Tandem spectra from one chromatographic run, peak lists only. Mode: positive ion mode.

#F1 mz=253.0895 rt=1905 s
strong (>30%): 235.188 210.984 195.012 192.967
medium (5-30%): 217.187 207.215 197.226 179.076 176.975 175.013 153.062
weak (<5%): 236.163 155.188 98.998

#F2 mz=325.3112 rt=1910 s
strong (>30%): 307.224 257.244 69.055
medium (5-30%): 308.169 289.309 283.340 267.282 265.123 255.313 251.282 213.079 207.142 205.134 137.117

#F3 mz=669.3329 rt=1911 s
strong (>30%): 669.330 613.268 557.205 369.182 313.120
medium (5-30%): 501.145 283.109 245.093 195.042 181.026
weak (<5%): 383.197 339.171 227.045 189.031

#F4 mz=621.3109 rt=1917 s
strong (>30%): 565.218
medium (5-30%): 509.205
weak (<5%): 591.468 565.889 535.466 453.165 377.033 363.230 307.148

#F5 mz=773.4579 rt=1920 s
strong (>30%): 755.524 184.010
medium (5-30%): 761.375 756.496 741.348 730.827 715.369 714.545 713.499 688.438 675.552 595.322 573.528 185.128

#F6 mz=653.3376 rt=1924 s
strong (>30%): 621.286 597.265 565.245
medium (5-30%): 653.340 575.405 557.333 541.153 527.323 509.155 433.267 363.186
weak (<5%): 591.215 489.261 419.262

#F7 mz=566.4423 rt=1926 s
strong (>30%): 566.447 510.188 117.010 104.107
medium (5-30%): 536.237 480.177 454.127 364.177 321.029 308.113 307.110 184.073 147.020 105.110

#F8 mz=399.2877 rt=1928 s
strong (>30%): 381.280 299.087
medium (5-30%): 338.984 255.178 199.086
weak (<5%): 371.352 356.023 355.211 341.197 269.158 237.226 187.093 129.031 111.119

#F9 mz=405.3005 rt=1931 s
strong (>30%): 387.159 289.190 275.162 261.121 247.018 148.978 141.030 113.123
medium (5-30%): 345.198 307.117 293.181 279.167 265.149 127.065

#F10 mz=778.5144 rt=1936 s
strong (>30%): 184.073
medium (5-30%): 588.341 560.309 370.174 342.142 219.174 186.077 185.076 152.007
weak (<5%): 644.711 470.974 378.031 330.866 241.155

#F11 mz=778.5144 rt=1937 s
strong (>30%): 588.356 560.375
medium (5-30%): 761.232 760.412 748.869 719.472 718.547 659.389 637.675 370.235 342.074 282.900 241.146 184.060

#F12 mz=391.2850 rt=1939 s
strong (>30%): 279.074 148.941
medium (5-30%): 261.154 166.956 113.052 71.082
weak (<5%): 374.132 275.154

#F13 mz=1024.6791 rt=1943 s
strong (>30%): 1007.699 1006.643 878.704
medium (5-30%): 980.608 965.620 964.109 961.483 940.425 939.719 906.009 904.375 879.526 831.591 532.276

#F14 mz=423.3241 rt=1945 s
strong (>30%): 405.297
medium (5-30%): 414.786 406.167 387.320 382.155 379.211 377.310 367.338 363.196 361.352 353.180 339.105 325.137 137.099

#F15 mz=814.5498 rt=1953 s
strong (>30%): 797.597 796.624 778.739 776.241 755.539 718.345 629.630 207.985 184.068
medium (5-30%): 776.909 759.484 727.916 460.160 311.304

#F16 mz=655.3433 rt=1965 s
strong (>30%): 655.342 449.175 448.173
medium (5-30%): 447.169 393.113 392.110 391.108 385.205 384.202 355.194 354.191 353.188 245.094 117.010

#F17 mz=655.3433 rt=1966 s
strong (>30%): 449.218 448.176 447.169
medium (5-30%): 625.430 599.324 393.132 392.164 391.091 355.183 354.185
weak (<5%): 419.211 384.301 370.354 353.183

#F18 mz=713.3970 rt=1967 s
strong (>30%): 695.593 653.333
medium (5-30%): 704.389 694.711 685.822 682.697 669.417 668.487 661.331 654.401 615.450 600.180 567.213 563.112

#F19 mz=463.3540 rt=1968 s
strong (>30%): 446.290 445.320
medium (5-30%): 427.233 421.182 407.122 405.140 403.217 378.175 361.070 195.032
weak (<5%): 419.313 375.178 351.181 184.094

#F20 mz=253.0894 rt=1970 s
strong (>30%): 235.115 210.894 194.997 192.923
medium (5-30%): 236.218 217.146 209.090 207.214 197.117 177.016 174.975
weak (<5%): 225.140 169.043 155.076

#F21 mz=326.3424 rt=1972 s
strong (>30%): 326.342
weak (<5%): 266.989 266.006

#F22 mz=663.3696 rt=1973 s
strong (>30%): 605.314 551.328 495.266
medium (5-30%): 607.390 527.302 439.205 399.158 184.073
weak (<5%): 539.186 528.850 453.414 384.725 232.887 106.895

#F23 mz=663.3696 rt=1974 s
strong (>30%): 607.493 605.362 527.355
medium (5-30%): 645.390 618.702 606.381 602.884 601.171 577.889 551.284 533.674 495.372 463.258 453.357

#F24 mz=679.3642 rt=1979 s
strong (>30%): 184.073
medium (5-30%): 621.312 441.315 416.080 299.237 295.837 292.234 278.995 192.931 189.006 185.077 108.017 106.938 94.105

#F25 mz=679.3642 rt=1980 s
strong (>30%): 662.471 661.456 635.149 621.356 594.072 543.309 479.141
medium (5-30%): 660.548 648.118 643.967 643.359 601.311 388.030 184.038

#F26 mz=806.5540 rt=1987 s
strong (>30%): 747.620 621.616
medium (5-30%): 788.530 770.960 721.349 719.650 683.658 623.642 603.653 184.122
weak (<5%): 789.650 762.549 665.522 343.202

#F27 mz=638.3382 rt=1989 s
strong (>30%): 582.246 526.182
medium (5-30%): 621.312 581.241 525.182 394.090 393.086 184.073
weak (<5%): 470.126 423.491 337.025 322.828 311.295 236.238

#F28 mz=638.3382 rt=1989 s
strong (>30%): 582.217
medium (5-30%): 621.270 581.220
weak (<5%): 620.267 607.899 582.910 554.331 552.980 492.387

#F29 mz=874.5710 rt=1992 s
strong (>30%): 865.097 856.607 787.532 689.715
medium (5-30%): 866.021 857.825 839.467 830.432 815.483 814.473 789.423 788.354 754.613 590.075

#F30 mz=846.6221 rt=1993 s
strong (>30%): 828.522 787.554 661.661
medium (5-30%): 839.863 837.923 810.454 786.600 759.604 726.837 717.680 701.488 639.748 604.138 510.594

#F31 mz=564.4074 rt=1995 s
strong (>30%): 509.251
medium (5-30%): 546.357 453.139 377.149 335.174 279.136 271.227
weak (<5%): 477.458 241.272 215.148

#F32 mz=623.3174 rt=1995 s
strong (>30%): 623.317
medium (5-30%): 435.159 434.157
weak (<5%): 567.253 433.154 379.097 378.094 377.091 321.028 297.115 296.113 244.997 148.120 147.117

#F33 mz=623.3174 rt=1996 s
strong (>30%): 567.294 511.209
medium (5-30%): 566.340 510.235 435.159 434.158 433.159 337.174 336.168 335.156 273.183 272.190
weak (<5%): 271.187 242.180

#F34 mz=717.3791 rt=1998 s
strong (>30%): 219.174 184.073
medium (5-30%): 217.158 185.076 163.112 125.000 97.076
weak (<5%): 690.160 372.281 280.297 230.149 210.853 179.107 94.918

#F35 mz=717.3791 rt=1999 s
strong (>30%): 700.525 688.380 681.588 672.439 659.314 658.481 657.839 653.501 633.087 605.529 512.958 482.316 442.376 339.350

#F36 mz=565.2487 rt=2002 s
strong (>30%): 510.207
medium (5-30%): 509.188 454.111 336.133 335.092 272.174
weak (<5%): 453.049 280.115 279.097 271.248 216.157 215.153

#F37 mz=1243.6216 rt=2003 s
strong (>30%): 623.395 622.368 621.393
medium (5-30%): 1207.336 886.154 562.357
weak (<5%): 1183.904 1103.828 899.417 713.200 566.440 511.217 454.113 432.999

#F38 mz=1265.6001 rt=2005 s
strong (>30%): 645.330 644.273 643.335

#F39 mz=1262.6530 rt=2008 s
strong (>30%): 951.754
medium (5-30%): 1226.748 1188.250 1125.676 1081.716 1044.487 955.035 917.932 846.764 774.960 642.205 538.252 509.227
weak (<5%): 952.455

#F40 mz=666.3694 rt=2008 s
strong (>30%): 621.310 509.185
medium (5-30%): 565.247 453.122 433.154 335.177 279.115 271.206 223.052
weak (<5%): 215.143

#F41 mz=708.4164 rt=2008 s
strong (>30%): 184.073
medium (5-30%): 621.310 510.162 509.173 433.154 185.076
weak (<5%): 596.145 565.238 480.584 404.761 324.945 266.973 223.052 129.145

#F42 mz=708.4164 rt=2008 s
strong (>30%): 702.102 680.376 676.437 648.411 569.261 528.290 483.429 452.248 413.236 380.988 365.944 288.339 254.055 151.190

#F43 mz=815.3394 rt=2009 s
strong (>30%): 798.540 797.485 742.360 713.878 632.276 396.157
medium (5-30%): 780.083 773.220 732.296 719.301 695.381 693.318 636.454 332.819

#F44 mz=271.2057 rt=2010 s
strong (>30%): 271.203 215.081 159.128
medium (5-30%): 269.131 213.015 173.216
weak (<5%): 160.132

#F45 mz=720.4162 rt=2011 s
strong (>30%): 703.489 694.294 622.380 621.479 183.932
medium (5-30%): 682.996 660.312 645.204 547.710 456.223 454.292 451.292 319.283 280.243

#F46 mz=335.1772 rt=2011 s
strong (>30%): 279.084 271.237 243.212
medium (5-30%): 277.092 249.093 223.022 215.162 213.158 159.088
weak (<5%): 305.197 283.161 281.166 255.163 205.122

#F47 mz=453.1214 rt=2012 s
strong (>30%): 397.032
medium (5-30%): 279.090 222.975
weak (<5%): 241.011

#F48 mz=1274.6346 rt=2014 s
strong (>30%): 964.641 963.826
medium (5-30%): 1256.974 1251.663 1157.132 1104.788 787.487 621.532 565.266
weak (<5%): 1144.478 975.423 622.338 272.073

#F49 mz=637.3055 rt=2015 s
strong (>30%): 581.243 525.180 393.086
medium (5-30%): 637.303 469.119 337.024
weak (<5%): 295.110 239.047 184.073 147.117

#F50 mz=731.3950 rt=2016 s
strong (>30%): 722.520 720.564 713.640 687.284 629.963 569.271 546.075
medium (5-30%): 714.591 696.975 675.297 658.130 553.350 337.085 326.022

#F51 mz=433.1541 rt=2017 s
strong (>30%): 377.083 320.987 279.144
medium (5-30%): 245.040 223.031 215.119
weak (<5%): 378.273 335.199 322.089 189.211 159.048

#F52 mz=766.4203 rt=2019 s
strong (>30%): 760.453 748.387 723.496 707.393 564.264 559.773 398.126
medium (5-30%): 736.448 706.142 484.786 427.893 386.251 367.839 184.016

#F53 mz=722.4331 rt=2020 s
strong (>30%): 705.462 672.544 666.970 496.378 478.383 184.011
medium (5-30%): 715.366 704.544 685.441 663.615 623.303 622.623 591.352 479.663

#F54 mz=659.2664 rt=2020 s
strong (>30%): 640.792 628.581 595.834 538.656 535.714 377.345 331.357 321.392 235.208 173.065
medium (5-30%): 642.638 373.325 366.440 318.179

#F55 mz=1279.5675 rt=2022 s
strong (>30%): 643.310
medium (5-30%): 1246.374 1119.441 1052.099 1019.345 874.988 855.938 659.442 472.470

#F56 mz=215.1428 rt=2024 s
strong (>30%): 197.073 185.178
medium (5-30%): 208.220 95.057

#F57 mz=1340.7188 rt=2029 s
strong (>30%): 720.352 719.332
medium (5-30%): 1322.737 1277.803 1268.258 1266.510 1257.411 1216.613 1187.431 1116.556 1012.629 927.365 550.174 454.096

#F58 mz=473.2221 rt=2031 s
strong (>30%): 417.255 417.159 361.193
medium (5-30%): 473.221 361.094 147.021
weak (<5%): 305.130 229.002 165.031

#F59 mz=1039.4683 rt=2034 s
strong (>30%): 1021.599 988.865 920.221 743.398 569.282
medium (5-30%): 1012.890 1003.524 982.478 981.516 954.529 893.551 837.585 815.414 662.306

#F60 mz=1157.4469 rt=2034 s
strong (>30%): 685.231
medium (5-30%): 684.234 683.229 669.198 629.171
weak (<5%): 1071.205 770.061 668.214 627.151 549.191 509.158 481.078 317.056 273.273

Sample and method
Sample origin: Homo sapiens
Instrument: LTQ Orbitrap Velos
Method: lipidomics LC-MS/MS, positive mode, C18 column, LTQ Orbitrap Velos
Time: 36 h
Material: cultured lung cells, lipid extract
Strain: Calu-3
Treatment: mock infection
Extract: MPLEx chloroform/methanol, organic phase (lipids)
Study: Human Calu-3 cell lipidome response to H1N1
